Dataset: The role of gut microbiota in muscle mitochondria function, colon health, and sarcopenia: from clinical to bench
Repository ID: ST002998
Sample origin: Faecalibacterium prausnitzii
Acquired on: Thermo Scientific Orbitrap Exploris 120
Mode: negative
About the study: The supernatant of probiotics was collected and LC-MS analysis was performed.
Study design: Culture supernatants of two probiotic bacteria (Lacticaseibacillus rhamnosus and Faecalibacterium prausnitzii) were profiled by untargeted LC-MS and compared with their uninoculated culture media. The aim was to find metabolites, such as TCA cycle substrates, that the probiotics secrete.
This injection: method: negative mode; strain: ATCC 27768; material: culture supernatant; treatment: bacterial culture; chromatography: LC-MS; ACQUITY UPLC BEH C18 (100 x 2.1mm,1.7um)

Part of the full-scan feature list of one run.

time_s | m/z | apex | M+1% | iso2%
167 | 173.1 | 1.1e7 | - | -
167 | 298.1 | 9.9e6 | - | -
167 | 201.1 | 9.2e6 | - | -
167 | 310.2 | 5.8e6 | 17 | -
167 | 551.3 | 3.2e6 | 36 | 8
168 | 528.3 | 3.3e7 | 31 | 7
168 | 277.1 | 3.5e6 | - | -
168 | 545.3 | 3.1e6 | 33 | -
168 | 211.1 | 1.4e7 | 12 | -
168 | 349.1 | 4.3e6 | 15 | 4
170 | 146.0 | 7.1e6 | - | -
171 | 328.2 | 9.9e7 | 16 | 2
171 | 650.4 | 4.1e7 | 36 | 7
171 | 235.1 | 1.4e7 | 7 | -
171 | 657.3 | 1.1e7 | 34 | -
171 | 251.1 | 4.3e6 | 14 | -
171 | 634.2 | 3.0e6 | - | -
172 | 187.1 | 9.8e7 | 9 | -
172 | 148.0 | 8.2e7 | 5 | 5
172 | 284.1 | 2.2e7 | 13 | -
172 | 318.2 | 2.2e7 | 14 | 8
172 | 231.1 | 1.4e7 | 8 | -
172 | 305.0 | 9.7e6 | 7 | -
172 | 237.1 | 5.9e6 | 17 | -
172 | 803.4 | 5.6e6 | 46 | 15
172 | 613.3 | 3.7e6 | 34 | -
172 | 399.2 | 3.5e6 | - | -
172 | 200.1 | 3.2e6 | - | -
172 | 363.2 | 3.1e6 | - | -
172 | 370.2 | 3.0e6 | - | -
172 | 413.2 | 3.0e6 | - | -
173 | 457.2 | 1.3e7 | 24 | 4
173 | 369.2 | 5.1e6 | - | -
173 | 425.2 | 4.0e6 | 18 | -
173 | 516.3 | 3.3e6 | - | -
174 | 211.1 | 4.4e6 | - | -
175 | 173.1 | 2.8e7 | 7 | -
176 | 213.1 | 1.6e7 | 12 | 11
176 | 288.2 | 7.2e6 | 16 | -
176 | 181.1 | 3.8e6 | - | -
176 | 393.2 | 3.5e6 | 22 | -
177 | 258.1 | 5.4e7 | 13 | 1
177 | 204.1 | 9.3e6 | - | -
177 | 261.1 | 7.2e6 | 10 | -
177 | 157.0 | 6.0e6 | - | -
177 | 383.2 | 3.4e6 | 14 | -
178 | 443.2 | 2.1e7 | - | -
178 | 160.1 | 7.9e6 | - | -
178 | 124.0 | 3.0e6 | - | -
179 | 225.1 | 8.6e6 | - | -
180 | 199.1 | 1.8e8 | 8 | -
180 | 399.2 | 7.0e7 | 18 | 3
180 | 155.1 | 3.0e6 | - | -
180 | 379.1 | 7.5e6 | 19 | 10
180 | 444.2 | 7.3e6 | 24 | -
181 | 116.1 | 2.0e8 | 5 | -
181 | 244.1 | 7.6e7 | 10 | -
181 | 364.2 | 1.9e7 | 17 | -
181 | 105.0 | 1.9e7 | 4 | -
181 | 314.1 | 1.7e7 | 15 | -
181 | 296.1 | 1.2e7 | 11 | -
181 | 179.1 | 9.3e6 | - | -
181 | 221.1 | 9.0e6 | 11 | -
181 | 427.2 | 8.3e6 | 23 | -
181 | 518.2 | 5.2e6 | 29 | -
181 | 274.1 | 4.5e6 | 10 | 14
181 | 445.0 | 3.8e6 | - | -
182 | 356.2 | 1.4e8 | 19 | -
182 | 267.1 | 3.3e7 | 13 | -
182 | 304.2 | 2.6e7 | 13 | -
182 | 704.3 | 6.1e6 | 44 | -
182 | 582.3 | 4.4e6 | 36 | 9
182 | 180.1 | 6.4e7 | 10 | -
182 | 146.0 | 7.0e6 | - | -
182 | 360.1 | 5.7e6 | - | -
182 | 355.2 | 4.4e6 | - | -
182 | 217.1 | 4.2e6 | - | -
182 | 551.3 | 4.1e6 | 29 | -
182 | 696.4 | 3.6e6 | 39 | -
182 | 484.2 | 3.1e6 | - | -
183 | 128.0 | 3.3e8 | 5 | -
183 | 308.1 | 2.6e7 | 12 | -
183 | 257.1 | 7.7e6 | - | -
184 | 295.0 | 1.1e7 | - | -
184 | 252.1 | 1.6e7 | 13 | -
184 | 226.0 | 7.1e6 | - | -
184 | 278.0 | 3.5e6 | 20 | -
185 | 574.3 | 4.2e6 | 35 | -
185 | 214.0 | 4.2e6 | - | -
186 | 229.1 | 5.1e6 | - | -
186 | 173.1 | 3.2e6 | - | -
187 | 157.0 | 9.4e7 | 4 | 7
187 | 352.9 | 3.1e7 | 9 | 21
187 | 114.1 | 2.9e7 | 5 | -
187 | 450.9 | 2.6e7 | 13 | 29
187 | 212.0 | 2.4e7 | 9 | -
187 | 548.9 | 1.4e7 | 13 | -
187 | 255.0 | 1.1e7 | 6 | -
187 | 646.9 | 9.1e6 | 15 | -
187 | 408.0 | 7.5e6 | 16 | 22
187 | 506.0 | 7.4e6 | 14 | 25
187 | 550.9 | 5.0e6 | 14 | 16
187 | 603.9 | 4.8e6 | 20 | -
187 | 648.9 | 4.1e6 | 19 | 17
187 | 744.9 | 4.0e6 | 22 | -
187 | 701.9 | 3.0e6 | 23 | -
189 | 230.1 | 5.5e6 | 11 | -
189 | 156.1 | 4.3e6 | - | -
190 | 253.1 | 1.5e7 | 11 | -
190 | 199.1 | 5.3e6 | - | -
190 | 119.0 | 9.5e6 | 4 | 3
190 | 189.1 | 5.9e6 | - | -
190 | 345.2 | 4.8e6 | 16 | -
191 | 185.1 | 4.2e6 | - | -
192 | 506.2 | 1.9e7 | 26 | 4
192 | 179.1 | 1.8e7 | - | -
192 | 560.8 | 7.7e6 | 20 | -
192 | 561.3 | 4.8e6 | - | -
192 | 343.2 | 3.3e6 | - | -
192 | 672.3 | 1.9e7 | 37 | 9
192 | 301.1 | 3.9e6 | 12 | -
193 | 219.1 | 2.3e7 | 9 | -
193 | 159.1 | 1.8e7 | 6 | -
193 | 149.0 | 6.2e6 | 6 | -
193 | 300.1 | 3.7e6 | - | -
193 | 135.0 | 3.6e6 | 5 | -
193 | 163.1 | 3.1e6 | - | -
194 | 749.4 | 8.8e6 | 41 | 13
194 | 523.3 | 7.4e6 | 27 | 5
194 | 252.1 | 4.6e6 | - | -
194 | 327.1 | 4.0e6 | - | -
194 | 587.3 | 4.0e6 | 32 | -
194 | 372.2 | 2.9e6 | 14 | 15
194 | 189.1 | 2.1e7 | 8 | -
194 | 173.1 | 3.0e6 | 7 | -
195 | 304.0 | 6.0e6 | 8 | -
195 | 276.1 | 5.4e6 | - | -
195 | 260.1 | 4.9e6 | 10 | -
195 | 165.0 | 3.1e6 | 6 | -
196 | 215.1 | 5.5e7 | 10 | 1
196 | 553.2 | 9.0e6 | 32 | 5
196 | 344.0 | 8.0e6 | - | -
196 | 431.1 | 7.7e6 | 17 | 4
196 | 442.2 | 5.3e6 | 19 | 4
196 | 185.1 | 4.6e6 | 9 | -
196 | 756.4 | 2.7e7 | 41 | 11
196 | 315.1 | 1.3e7 | 13 | -
196 | 489.2 | 1.2e7 | 26 | 5
196 | 287.1 | 9.1e6 | 15 | 2
196 | 470.2 | 6.8e6 | 24 | -
199 | 257.1 | 4.3e7 | 12 | 1
199 | 396.2 | 4.3e6 | 15 | 3
199 | 344.2 | 3.7e6 | - | -
199 | 395.2 | 2.9e6 | - | -
200 | 256.1 | 1.3e7 | - | -
200 | 265.1 | 4.8e6 | 11 | -
200 | 229.1 | 4.0e6 | - | -
201 | 205.1 | 1.0e7 | 8 | 8
201 | 358.2 | 5.7e6 | 19 | -
201 | 280.1 | 5.1e6 | - | -
202 | 728.3 | 5.5e6 | 42 | 13
202 | 271.1 | 3.7e6 | 13 | -
203 | 819.4 | 3.5e6 | 45 | -
203 | 242.1 | 3.5e6 | - | -
203 | 290.1 | 3.0e6 | - | -
203 | 657.3 | 2.9e6 | 39 | 7
204 | 179.1 | 3.4e7 | 6 | -
204 | 409.2 | 4.0e6 | 13 | -
204 | 261.1 | 6.0e6 | - | -
204 | 386.7 | 2.9e6 | - | -
206 | 199.1 | 1.2e7 | - | -
206 | 609.1 | 9.9e6 | - | -
206 | 445.1 | 9.7e6 | - | -
206 | 527.1 | 9.6e6 | - | -
206 | 691.1 | 9.0e6 | - | -
206 | 363.1 | 6.5e6 | - | -
206 | 773.1 | 5.5e6 | - | -
206 | 170.0 | 6.6e7 | 5 | -
206 | 416.1 | 4.9e7 | 12 | -
206 | 88.0 | 4.7e7 | - | -
206 | 498.1 | 4.2e7 | 13 | -
206 | 334.0 | 3.8e7 | 10 | -
206 | 580.1 | 3.2e7 | 16 | 4
206 | 662.1 | 2.6e7 | 18 | -
206 | 744.1 | 1.6e7 | 25 | -
206 | 252.0 | 1.0e7 | 9 | -
206 | 826.1 | 7.2e6 | 23 | -
206 | 961.0 | 4.2e6 | 35 | -
206 | 768.0 | 4.1e6 | - | -
206 | 850.0 | 3.8e6 | 25 | -
206 | 908.1 | 3.5e6 | 35 | -
206 | 932.0 | 3.3e6 | 29 | -
207 | 141.0 | 3.6e8 | 5 | 1
207 | 387.0 | 1.9e8 | 12 | 2
207 | 305.0 | 1.7e8 | 9 | 2
207 | 469.0 | 1.4e8 | 14 | 3
207 | 551.0 | 9.7e7 | 16 | 4
207 | 633.0 | 6.3e7 | 19 | 4
207 | 223.0 | 5.5e7 | 7 | -
207 | 715.0 | 3.7e7 | 21 | 6
207 | 797.0 | 1.2e7 | 26 | 8
207 | 739.0 | 7.5e6 | 20 | -
207 | 657.0 | 7.4e6 | 21 | -
207 | 879.0 | 7.2e6 | 29 | 8
207 | 821.0 | 6.8e6 | 21 | -
207 | 124.0 | 5.3e6 | - | -
207 | 903.0 | 5.1e6 | 25 | -
207 | 509.0 | 4.6e6 | 14 | -
207 | 985.0 | 3.9e6 | 31 | -
207 | 340.7 | 3.4e6 | - | -
207 | 427.0 | 3.4e6 | - | -
208 | 229.1 | 6.1e6 | - | -
208 | 575.0 | 5.3e6 | - | -
208 | 345.0 | 3.5e6 | - | -
208 | 493.0 | 3.1e6 | - | -
208 | 200.1 | 6.9e7 | 8 | -
208 | 118.1 | 3.5e7 | 5 | -
208 | 446.1 | 2.3e7 | 14 | -
208 | 364.1 | 1.9e7 | 14 | -
208 | 528.1 | 1.6e7 | 17 | -
208 | 282.1 | 1.3e7 | 9 | -
208 | 610.1 | 1.3e7 | - | -
208 | 692.1 | 8.1e6 | 20 | -
208 | 774.1 | 4.3e6 | 32 | -
208 | 505.1 | 3.1e6 | - | -
210 | 216.1 | 5.9e6 | - | -
210 | 191.1 | 5.7e6 | 7 | -
210 | 340.2 | 3.9e6 | - | -
210 | 370.2 | 3.2e6 | - | -
211 | 258.2 | 2.4e7 | - | -
211 | 165.0 | 1.2e7 | 6 | -
211 | 179.1 | 7.1e6 | 8 | -
212 | 225.1 | 1.2e7 | - | -
212 | 666.4 | 8.6e6 | 32 | 7
212 | 241.1 | 3.6e6 | - | -
213 | 502.8 | 1.4e7 | 17 | -
213 | 503.3 | 8.1e6 | - | -
213 | 232.1 | 7.6e6 | 9 | -
213 | 583.3 | 7.3e6 | 31 | 7
213 | 330.2 | 6.8e6 | 12 | -
213 | 393.2 | 5.3e6 | 18 | 3
213 | 202.1 | 5.1e6 | - | -
213 | 1006.6 | 3.3e6 | 54 | -
214 | 259.1 | 1.7e8 | 11 | 1
214 | 290.1 | 1.5e7 | 12 | -
214 | 559.3 | 5.8e6 | 26 | 6
215 | 74.0 | 1.5e7 | 2 | -
215 | 131.0 | 5.5e6 | 5 | -
215 | 346.2 | 4.8e6 | 14 | -
215 | 602.3 | 4.8e6 | 32 | -
216 | 317.1 | 1.8e7 | 12 | -
216 | 242.1 | 8.4e6 | 10 | -
216 | 277.1 | 7.1e6 | 16 | 7
216 | 586.3 | 5.3e6 | 27 | -
216 | 626.3 | 3.5e6 | 28 | 8
216 | 245.1 | 3.9e7 | 11 | -
216 | 164.0 | 8.8e6 | - | -
217 | 175.0 | 2.9e6 | - | -
218 | 376.2 | 1.0e7 | 9 | -
218 | 753.4 | 6.7e6 | 43 | 10
218 | 356.1 | 5.1e6 | 15 | -
218 | 145.0 | 4.5e6 | - | -
218 | 376.7 | 4.0e6 | - | -
218 | 228.1 | 3.0e6 | - | -
218 | 612.3 | 1.1e7 | 29 | 6
218 | 751.4 | 5.5e6 | 30 | -
220 | 161.0 | 1.4e7 | 7 | -
220 | 453.2 | 5.9e7 | 21 | 4
220 | 677.3 | 8.2e6 | 31 | 8
220 | 316.2 | 5.8e6 | - | -
220 | 265.1 | 4.0e6 | 9 | -
220 | 187.0 | 3.2e6 | - | -
221 | 245.1 | 7.9e7 | 11 | 1
221 | 154.1 | 2.4e7 | 7 | 1
221 | 131.0 | 2.0e7 | 5 | 1
221 | 558.3 | 1.4e7 | 27 | 6
221 | 103.0 | 1.3e7 | - | -
221 | 104.0 | 1.2e7 | - | -
221 | 278.6 | 5.6e6 | - | -
221 | 113.0 | 3.1e6 | - | -
222 | 177.0 | 8.7e6 | - | -
222 | 640.3 | 4.5e6 | 33 | 7
222 | 569.3 | 4.0e6 | 23 | -
222 | 311.0 | 3.2e6 | 11 | 11
222 | 387.2 | 9.7e6 | 19 | -
222 | 195.1 | 6.4e6 | 7 | -
222 | 218.1 | 3.2e6 | 9 | -
222 | 421.2 | 3.1e6 | 23 | -
223 | 405.2 | 3.9e6 | 10 | -
223 | 342.2 | 3.9e6 | - | -
223 | 811.4 | 3.3e6 | 40 | 14
224 | 101.0 | 1.1e7 | - | -
224 | 244.2 | 8.8e6 | - | -
224 | 470.2 | 2.9e6 | 19 | -
224 | 231.1 | 1.7e7 | 9 | -
226 | 177.0 | 1.1e8 | 7 | -
226 | 722.3 | 3.0e6 | 35 | 7
226 | 746.4 | 7.9e6 | 42 | 13
226 | 319.1 | 5.7e6 | - | -
227 | 117.0 | 1.1e8 | 4 | -
227 | 73.0 | 1.3e7 | - | -
227 | 188.1 | 6.8e6 | - | -
227 | 524.2 | 6.8e6 | 24 | 8
227 | 459.1 | 5.8e6 | 18 | 6
227 | 99.0 | 3.3e6 | - | -
228 | 159.0 | 5.3e7 | 7 | -
228 | 519.2 | 4.1e6 | 20 | -
228 | 316.1 | 1.8e7 | 10 | -
228 | 242.1 | 1.0e7 | - | -
228 | 332.1 | 4.7e6 | 14 | -
228 | 658.2 | 3.6e6 | 28 | -
229 | 147.0 | 2.2e7 | 6 | -
229 | 328.1 | 6.3e6 | - | -
229 | 232.0 | 5.0e6 | - | -
230 | 284.1 | 3.0e6 | 11 | -
230 | 341.1 | 2.6e7 | 14 | 3
230 | 161.0 | 2.5e7 | 6 | -
230 | 179.1 | 2.1e7 | 6 | -
230 | 576.2 | 1.7e7 | 25 | 6
230 | 174.0 | 1.3e7 | - | -
230 | 683.2 | 1.1e7 | 25 | -
230 | 221.1 | 5.0e6 | 11 | -
230 | 505.2 | 3.4e6 | 24 | 6
230 | 716.3 | 3.1e6 | 34 | -
231 | 257.1 | 1.3e8 | 11 | 1
231 | 146.0 | 1.1e8 | - | -
231 | 359.2 | 1.4e7 | 15 | -
231 | 214.0 | 1.2e7 | - | -
231 | 556.2 | 7.8e6 | 19 | -
231 | 227.1 | 7.6e6 | 11 | -
231 | 239.1 | 5.7e6 | - | -
231 | 599.2 | 5.1e6 | 22 | 5
231 | 433.2 | 3.9e6 | 21 | -
232 | 488.2 | 5.3e7 | 21 | 5
232 | 405.2 | 2.2e7 | 16 | 6
232 | 685.3 | 1.2e7 | 34 | 3
232 | 128.0 | 1.1e7 | - | -
232 | 685.8 | 9.1e6 | 14 | -
232 | 261.1 | 5.9e6 | 14 | -
232 | 102.1 | 5.9e6 | - | -
232 | 207.1 | 3.8e6 | - | -
232 | 315.1 | 3.6e6 | - | -
232 | 487.2 | 3.2e6 | - | -
232 | 243.1 | 1.9e8 | 0 | 1
232 | 244.1 | 2.0e7 | 14 | -
232 | 229.0 | 3.4e6 | - | -
232 | 288.1 | 3.1e6 | 10 | -
233 | 483.3 | 3.3e6 | - | -
233 | 585.2 | 4.4e6 | 27 | 26
233 | 611.2 | 3.0e6 | 34 | -
234 | 401.1 | 1.2e8 | 16 | 5
234 | 133.0 | 6.8e7 | 5 | 1
234 | 132.0 | 6.1e7 | - | -
234 | 474.1 | 5.6e7 | 17 | 4
234 | 247.1 | 1.5e7 | 9 | -
234 | 115.0 | 6.2e6 | - | -
234 | 231.1 | 5.7e6 | - | -
235 | 163.0 | 7.3e6 | - | -
235 | 560.3 | 5.8e6 | 24 | -
235 | 523.3 | 3.6e6 | - | -
236 | 499.2 | 3.4e7 | 24 | 5
236 | 386.2 | 5.0e6 | - | -
236 | 432.7 | 4.2e6 | 14 | -
237 | 594.3 | 4.0e7 | 29 | 6
237 | 346.1 | 4.7e6 | 11 | -
238 | 217.1 | 2.1e7 | 8 | -
238 | 256.1 | 1.5e7 | - | -
238 | 405.2 | 1.4e7 | 18 | -
238 | 566.8 | 7.7e6 | 23 | -
238 | 567.3 | 5.2e6 | 10 | -
239 | 533.2 | 1.2e7 | 24 | -
239 | 580.3 | 9.8e6 | 30 | 6
239 | 588.2 | 6.9e6 | 26 | -
240 | 233.1 | 8.3e6 | 8 | -
240 | 334.1 | 6.9e6 | 13 | -
240 | 243.1 | 4.8e6 | - | -
241 | 203.1 | 7.2e6 | 7 | -
241 | 488.2 | 6.7e6 | 18 | -
241 | 323.0 | 5.2e6 | 11 | -
242 | 219.1 | 5.5e6 | 8 | 6
242 | 387.2 | 3.9e6 | - | -
243 | 388.2 | 3.0e6 | 16 | -
243 | 574.3 | 3.8e6 | 25 | -
244 | 416.1 | 1.3e7 | 19 | 4
244 | 533.2 | 1.2e7 | 24 | 5
244 | 559.2 | 5.2e6 | 24 | 7
245 | 223.0 | 3.0e6 | - | -
246 | 514.1 | 3.4e6 | 16 | 19
246 | 630.3 | 3.2e6 | - | -
247 | 97.0 | 4.6e7 | 1 | 5
247 | 194.9 | 3.9e7 | - | -
249 | 475.2 | 3.5e6 | 21 | 5
249 | 558.2 | 2.9e6 | 26 | -
249 | 209.0 | 5.3e6 | 7 | -
249 | 191.0 | 4.5e6 | 7 | -
249 | 190.0 | 3.5e6 | - | -
250 | 171.0 | 2.0e7 | 4 | -
250 | 343.0 | 5.2e6 | 14 | 19
250 | 277.0 | 4.4e6 | 10 | 4
252 | 129.0 | 2.6e7 | - | -
